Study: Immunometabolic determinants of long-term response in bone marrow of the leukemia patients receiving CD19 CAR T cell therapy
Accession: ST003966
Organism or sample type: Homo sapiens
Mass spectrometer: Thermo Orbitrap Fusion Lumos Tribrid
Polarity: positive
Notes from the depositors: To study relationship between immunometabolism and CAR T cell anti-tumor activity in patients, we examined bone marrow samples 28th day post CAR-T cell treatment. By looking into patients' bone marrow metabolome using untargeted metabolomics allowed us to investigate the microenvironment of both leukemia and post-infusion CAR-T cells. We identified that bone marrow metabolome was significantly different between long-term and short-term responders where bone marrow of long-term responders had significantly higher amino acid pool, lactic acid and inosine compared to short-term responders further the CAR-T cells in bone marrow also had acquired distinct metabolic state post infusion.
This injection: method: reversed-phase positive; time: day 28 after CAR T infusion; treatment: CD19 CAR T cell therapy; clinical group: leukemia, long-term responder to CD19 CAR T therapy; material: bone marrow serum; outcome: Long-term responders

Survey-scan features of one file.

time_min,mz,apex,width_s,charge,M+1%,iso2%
5.77,142.0650,2.4e6,3,1,10,-
5.77,160.0756,2.1e6,3,1,11,-
5.77,1006.2854,1.8e6,2,1,61,20
5.77,206.0942,1.7e6,2,-,-,-
5.77,227.0791,1.4e6,3,-,-,-
5.77,499.1388,1.2e6,2,2,78,-
5.77,189.0684,1.2e6,2,-,-,-
5.77,484.6624,1.1e6,3,2,70,-
5.77,471.1140,1.0e6,2,-,-,-
5.77,285.0349,6.0e5,3,-,-,-
5.77,115.0541,2.3e6,3,-,-,-
5.77,178.2872,1.6e6,2,-,-,-
5.77,221.0921,9.3e5,3,-,-,-
5.77,157.0759,7.3e5,3,-,-,-
5.78,618.8119,1.7e6,3,-,-,-
5.78,346.2222,1.1e6,2,-,-,-
5.78,221.1698,1.1e6,2,-,-,-
5.79,143.0395,1.3e6,9,-,-,-
5.79,618.5618,1.0e6,3,2,116,-
5.80,126.0913,2.0e6,3,1,8,-
5.80,122.0964,7.6e5,39,1,10,-
5.81,126.1364,9.6e5,6,-,-,-
5.81,207.1103,6.1e5,3,-,-,-
5.83,137.9870,2.1e6,19,-,-,-
5.83,128.9507,1.1e6,4,-,-,-
5.84,734.3028,7.5e5,3,1,28,-
5.85,281.1133,2.1e6,2,1,14,-
5.85,890.2286,8.9e5,3,3,84,-
5.85,890.0617,7.9e5,2,3,112,-
5.85,580.9138,6.8e5,4,-,-,-
5.86,195.1128,1.7e6,3,1,11,5
5.86,124.0505,1.2e6,2,-,-,-
5.86,182.0691,8.3e5,2,-,-,-
5.86,130.9664,6.9e5,11,-,-,-
5.86,580.5128,6.0e5,3,-,-,-
5.88,384.7722,8.0e5,2,-,-,-
5.88,256.8506,7.2e5,2,-,-,-
5.89,120.0236,8.7e5,7,-,-,-
5.90,143.0395,1.7e6,10,-,-,-
5.90,151.0965,6.0e5,47,-,-,-
5.92,785.0550,2.5e6,2,3,118,-
5.92,261.1445,6.5e5,3,-,-,-
5.93,239.1491,3.0e6,5,1,12,-
5.93,338.1348,1.6e6,3,1,22,-
5.93,261.1309,1.5e6,4,1,10,-
5.93,293.1913,9.7e5,2,2,25,-
5.93,284.2069,7.4e5,4,-,-,-
5.94,208.1162,9.5e5,3,-,-,-
5.94,207.1128,7.2e5,3,-,-,-
5.95,125.9862,1.6e6,14,-,-,-
5.95,128.9507,1.2e6,11,-,-,-
5.95,316.2120,9.2e5,2,-,-,-
5.97,577.5142,9.6e5,3,-,-,-
5.97,577.7147,9.0e5,2,-,-,-
5.97,130.9664,7.0e5,9,-,-,-
5.97,577.3137,6.3e5,3,-,-,-
5.98,162.9981,4.6e6,45,-,-,-
5.98,126.1365,8.8e5,6,-,-,-
5.98,158.1175,6.4e5,3,-,-,-
5.98,244.1544,6.3e5,2,-,-,-
6.00,130.0079,1.7e6,3,-,-,-
6.01,710.3643,4.5e6,2,-,-,-
6.01,709.6484,2.7e6,2,1,32,-
6.01,621.4441,2.7e6,2,-,-,-
6.01,621.3188,2.5e6,2,2,39,-
6.01,710.5072,2.4e6,2,-,-,-
6.01,827.7551,2.4e6,2,-,-,-
6.01,621.1935,1.8e6,2,2,62,-
6.01,993.5050,1.7e6,3,-,-,-
6.01,993.9054,1.2e6,3,-,-,-
6.01,181.0837,8.9e5,3,-,-,-
6.01,994.1061,7.5e5,2,-,-,-
6.01,621.0682,6.5e5,2,-,-,-
6.02,261.1445,3.8e6,2,1,11,-
6.02,702.3314,2.3e6,3,-,-,-
6.02,702.1309,2.2e6,3,-,-,-
6.02,993.7052,1.4e6,3,-,-,-
6.02,621.5696,1.3e6,3,-,-,-
6.02,140.9820,1.2e6,8,-,-,-
6.02,993.3038,1.0e6,2,1,67,-
6.02,701.9302,1.0e6,3,1,32,-
6.02,585.2769,7.0e5,2,3,91,-
6.02,702.7323,6.1e5,3,-,-,-
6.02,877.6612,6.0e5,2,-,-,-
6.03,702.5322,1.4e6,2,-,-,-
6.03,574.6937,1.0e6,2,-,-,-
6.03,574.2929,8.2e5,2,-,-,-
6.03,574.8942,7.1e5,2,-,-,-
6.03,715.7947,6.5e5,2,-,-,-
6.04,114.0913,3.7e6,3,-,-,-
6.04,503.0640,1.7e6,2,-,-,-
6.04,502.8637,1.6e6,2,-,-,-
6.04,523.0729,1.4e6,2,-,-,-
6.04,502.6632,1.2e6,2,-,-,-
6.04,522.8723,1.2e6,2,-,-,-
6.04,503.2649,1.1e6,2,-,-,-
6.04,523.2736,9.8e5,2,-,-,-
6.04,126.1364,8.8e5,3,-,-,-
6.04,574.4934,8.1e5,2,-,-,-
6.04,628.0770,6.5e5,2,2,105,-
